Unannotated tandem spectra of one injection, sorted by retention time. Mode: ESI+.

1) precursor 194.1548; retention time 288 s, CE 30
BEGIN PEAKS
98.0602: 1%
135.0444: 4%
194.1545: 100%
END PEAKS

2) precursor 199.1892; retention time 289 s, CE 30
BEGIN PEAKS
74.0966: 1%
199.1893: 100%
END PEAKS

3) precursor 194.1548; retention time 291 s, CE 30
BEGIN PEAKS
98.0602: 1%
135.0443: 5%
194.1545: 100%
END PEAKS

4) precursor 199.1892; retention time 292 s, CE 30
BEGIN PEAKS
74.0968: 1%
199.1895: 100%
END PEAKS

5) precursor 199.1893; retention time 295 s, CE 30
BEGIN PEAKS
74.0966: 1%
84.0891: 1%
199.1894: 100%
END PEAKS

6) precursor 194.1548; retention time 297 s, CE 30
BEGIN PEAKS
98.0604: 1%
104.0709: 1%
135.0446: 4%
194.1547: 100%
END PEAKS

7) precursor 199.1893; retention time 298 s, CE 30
BEGIN PEAKS
74.0968: 1%
199.1894: 100%
END PEAKS

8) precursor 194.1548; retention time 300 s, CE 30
BEGIN PEAKS
84.0446: 1%
135.0444: 5%
194.1546: 100%
END PEAKS

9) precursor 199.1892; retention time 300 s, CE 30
BEGIN PEAKS
74.0967: 1%
83.0857: 1%
100.0760: 1%
199.1894: 100%
END PEAKS

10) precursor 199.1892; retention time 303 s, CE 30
BEGIN PEAKS
74.0966: 1%
199.1894: 100%
END PEAKS

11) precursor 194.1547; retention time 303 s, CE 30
BEGIN PEAKS
98.0602: 1%
135.0446: 4%
194.1546: 100%
END PEAKS

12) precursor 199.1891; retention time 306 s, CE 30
BEGIN PEAKS
74.0968: 1%
83.0857: 1%
199.1894: 100%
END PEAKS

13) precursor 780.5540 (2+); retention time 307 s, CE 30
BEGIN PEAKS
71.0733: 3%
71.0857: 2%
80.1608: 1%
81.0701: 4%
83.0858: 2%
85.1015: 2%
86.0967: 24%
86.7243: 3%
86.7310: 1%
95.0858: 5%
97.1016: 1%
109.1015: 3%
123.1169: 2%
146.9822: 72%
164.9924: 1%
195.1284: 1%
239.2384: 1%
263.2383: 1%
441.2349: 1%
465.2398: 3%
575.5052: 17%
597.4870: 51%
721.4797: 41%
780.5541: 100%
END PEAKS

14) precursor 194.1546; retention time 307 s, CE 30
BEGIN PEAKS
98.0603: 1%
135.0444: 3%
194.1546: 100%
END PEAKS

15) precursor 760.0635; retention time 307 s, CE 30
BEGIN PEAKS
86.0967: 10%
87.1002: 1%
125.0003: 6%
184.0740: 100%
185.0774: 16%
186.0781: 1%
END PEAKS

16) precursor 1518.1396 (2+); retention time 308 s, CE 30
BEGIN PEAKS
71.0731: 2%
86.0967: 14%
125.0001: 4%
146.9822: 10%
184.0739: 100%
185.0775: 12%
186.0784: 2%
198.0896: 3%
556.5078: 5%
557.5151: 1%
575.5039: 2%
597.4871: 6%
598.4897: 2%
680.4989: 4%
721.4813: 4%
722.4868: 1%
739.5754: 6%
740.5812: 2%
758.5740: 5%
759.5749: 8%
760.5770: 5%
780.5529: 10%
781.5627: 3%
1497.1360: 2%
1498.1461: 1%
1518.1417: 16%
1538.1066: 2%
1539.1246: 1%
END PEAKS

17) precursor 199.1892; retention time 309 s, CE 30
BEGIN PEAKS
74.0965: 1%
199.1893: 100%
END PEAKS

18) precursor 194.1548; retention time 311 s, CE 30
BEGIN PEAKS
98.0602: 1%
135.0446: 4%
194.1547: 100%
END PEAKS

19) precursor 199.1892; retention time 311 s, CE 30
BEGIN PEAKS
74.0965: 1%
83.0858: 1%
197.0054: 1%
199.1894: 100%
END PEAKS

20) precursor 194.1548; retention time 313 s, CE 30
BEGIN PEAKS
98.0604: 1%
135.0444: 4%
194.1546: 100%
END PEAKS

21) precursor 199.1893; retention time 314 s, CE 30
BEGIN PEAKS
74.0966: 1%
83.0856: 1%
199.1894: 100%
END PEAKS

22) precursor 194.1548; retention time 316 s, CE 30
BEGIN PEAKS
98.0604: 1%
135.0446: 4%
194.1547: 100%
END PEAKS

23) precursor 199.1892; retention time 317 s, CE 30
BEGIN PEAKS
74.0966: 1%
83.0857: 1%
199.1894: 100%
END PEAKS

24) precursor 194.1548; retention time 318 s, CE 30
BEGIN PEAKS
135.0444: 4%
194.1547: 100%
END PEAKS

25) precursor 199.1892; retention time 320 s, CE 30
BEGIN PEAKS
74.0967: 1%
83.0859: 1%
100.0759: 1%
199.1894: 100%
END PEAKS

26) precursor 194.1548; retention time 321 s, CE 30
BEGIN PEAKS
98.0603: 1%
135.0445: 4%
194.1546: 100%
END PEAKS

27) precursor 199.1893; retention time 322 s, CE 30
BEGIN PEAKS
74.0966: 1%
83.0857: 1%
199.1894: 100%
END PEAKS

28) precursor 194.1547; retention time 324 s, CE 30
BEGIN PEAKS
98.0601: 1%
135.0445: 3%
194.1546: 100%
END PEAKS

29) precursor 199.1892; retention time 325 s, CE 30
BEGIN PEAKS
74.0967: 1%
199.1893: 100%
END PEAKS

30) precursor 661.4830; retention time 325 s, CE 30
BEGIN PEAKS
85.1144: 1%
110.1191: 1%
327.2308: 1%
661.4828: 100%
END PEAKS

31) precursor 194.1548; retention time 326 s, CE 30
BEGIN PEAKS
98.0602: 1%
135.0445: 4%
194.1546: 100%
END PEAKS

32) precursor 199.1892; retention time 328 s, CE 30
BEGIN PEAKS
74.0966: 1%
83.0856: 1%
199.1894: 100%
END PEAKS

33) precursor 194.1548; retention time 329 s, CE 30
BEGIN PEAKS
98.0603: 1%
135.0445: 4%
194.1546: 100%
END PEAKS

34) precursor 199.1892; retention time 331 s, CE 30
BEGIN PEAKS
74.0968: 1%
83.0856: 1%
100.0757: 1%
199.1893: 100%
END PEAKS

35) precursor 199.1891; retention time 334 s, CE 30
BEGIN PEAKS
74.0966: 1%
100.0758: 1%
199.1893: 100%
END PEAKS

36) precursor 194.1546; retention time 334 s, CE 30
BEGIN PEAKS
98.0603: 1%
135.0444: 4%
194.1546: 100%
END PEAKS

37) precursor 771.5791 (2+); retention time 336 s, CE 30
BEGIN PEAKS
71.0732: 1%
86.0967: 14%
125.0003: 4%
146.9823: 21%
184.0740: 100%
185.0773: 2%
577.5175: 4%
599.5024: 10%
600.5034: 2%
723.4954: 11%
760.5876: 12%
761.5894: 4%
782.5689: 19%
783.5720: 4%
END PEAKS

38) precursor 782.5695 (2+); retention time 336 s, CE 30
BEGIN PEAKS
71.0733: 3%
71.0857: 2%
80.3847: 1%
81.0701: 3%
83.0858: 4%
85.1013: 2%
86.0967: 30%
86.9481: 3%
86.9548: 1%
95.0857: 5%
97.1013: 2%
109.1013: 3%
121.1017: 2%
135.1172: 2%
146.9822: 89%
184.0744: 2%
239.2381: 2%
265.2531: 1%
467.2510: 3%
577.5208: 24%
599.5026: 56%
723.4955: 45%
782.5698: 100%
END PEAKS

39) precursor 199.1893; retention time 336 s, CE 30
BEGIN PEAKS
74.0966: 1%
83.0857: 1%
111.1170: 1%
199.1894: 100%
END PEAKS

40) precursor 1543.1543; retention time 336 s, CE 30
BEGIN PEAKS
71.0733: 6%
71.0859: 3%
81.0703: 5%
83.0859: 4%
85.1014: 2%
86.0967: 43%
86.9483: 3%
87.0597: 3%
95.0858: 6%
97.1014: 2%
109.1017: 4%
146.9823: 95%
147.9855: 2%
198.0896: 8%
265.2549: 2%
467.2564: 4%
577.5208: 17%
578.5242: 11%
599.5031: 37%
600.5062: 25%
723.4967: 29%
724.4982: 20%
774.6033: 3%
775.6119: 4%
782.5703: 100%
783.5731: 83%
784.5762: 3%
1543.1505: 30%
END PEAKS

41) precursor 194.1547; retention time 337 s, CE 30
BEGIN PEAKS
98.0603: 1%
135.0444: 4%
194.1546: 100%
END PEAKS

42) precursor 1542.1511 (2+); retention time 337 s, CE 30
BEGIN PEAKS
71.0726: 2%
71.0854: 2%
81.0694: 2%
83.0851: 2%
86.0967: 25%
86.9475: 3%
86.9541: 2%
95.0858: 3%
97.1009: 1%
109.1005: 2%
146.9822: 66%
171.3421: 1%
198.0901: 5%
467.2531: 3%
577.5209: 21%
599.5029: 52%
723.4958: 38%
774.6039: 4%
782.5697: 100%
783.5719: 2%
1542.1498: 40%
END PEAKS

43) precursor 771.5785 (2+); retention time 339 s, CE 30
BEGIN PEAKS
81.5813: 1%
86.0969: 14%
106.0594: 2%
125.0000: 1%
146.9822: 17%
184.0740: 100%
210.6617: 1%
577.5169: 2%
599.5060: 11%
723.4944: 13%
760.5856: 17%
782.5676: 26%
783.5655: 3%
1033.9861: 2%
END PEAKS

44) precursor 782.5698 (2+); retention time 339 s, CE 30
BEGIN PEAKS
71.0732: 3%
71.0857: 2%
80.3847: 1%
81.0702: 3%
83.0858: 3%
85.1014: 2%
86.0967: 29%
86.9482: 3%
86.9551: 1%
95.0858: 4%
97.1016: 2%
109.1014: 2%
121.1014: 1%
123.1174: 1%
135.1175: 1%
146.9823: 82%
164.9927: 1%
184.0741: 3%
195.6328: 1%
239.2379: 1%
265.2543: 2%
441.2412: 1%
467.2536: 3%
577.5215: 22%
599.5029: 49%
723.4959: 40%
782.5699: 100%
END PEAKS

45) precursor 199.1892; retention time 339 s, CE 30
BEGIN PEAKS
74.0966: 1%
100.0760: 1%
111.1170: 1%
199.1893: 100%
END PEAKS

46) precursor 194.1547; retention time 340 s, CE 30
BEGIN PEAKS
98.0603: 1%
135.0445: 4%
194.1546: 100%
END PEAKS

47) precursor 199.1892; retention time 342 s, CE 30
BEGIN PEAKS
74.0965: 1%
83.0856: 1%
199.1893: 100%
END PEAKS

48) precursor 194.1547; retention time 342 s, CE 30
BEGIN PEAKS
98.0604: 1%
135.0445: 4%
194.1546: 100%
END PEAKS

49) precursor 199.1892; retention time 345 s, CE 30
BEGIN PEAKS
74.0965: 1%
83.0857: 1%
199.1894: 100%
END PEAKS

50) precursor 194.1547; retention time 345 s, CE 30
BEGIN PEAKS
98.0603: 1%
135.0445: 4%
194.1546: 100%
END PEAKS

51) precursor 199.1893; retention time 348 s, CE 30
BEGIN PEAKS
74.0966: 1%
199.1894: 100%
END PEAKS

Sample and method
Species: Homo sapiens
Acquired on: Thermo Q Exactive Plus Orbitrap
Time: time point 5
Method: CSH, positive mode
Material: jejunum lumen supernatant
This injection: factor: Time point 5
Project: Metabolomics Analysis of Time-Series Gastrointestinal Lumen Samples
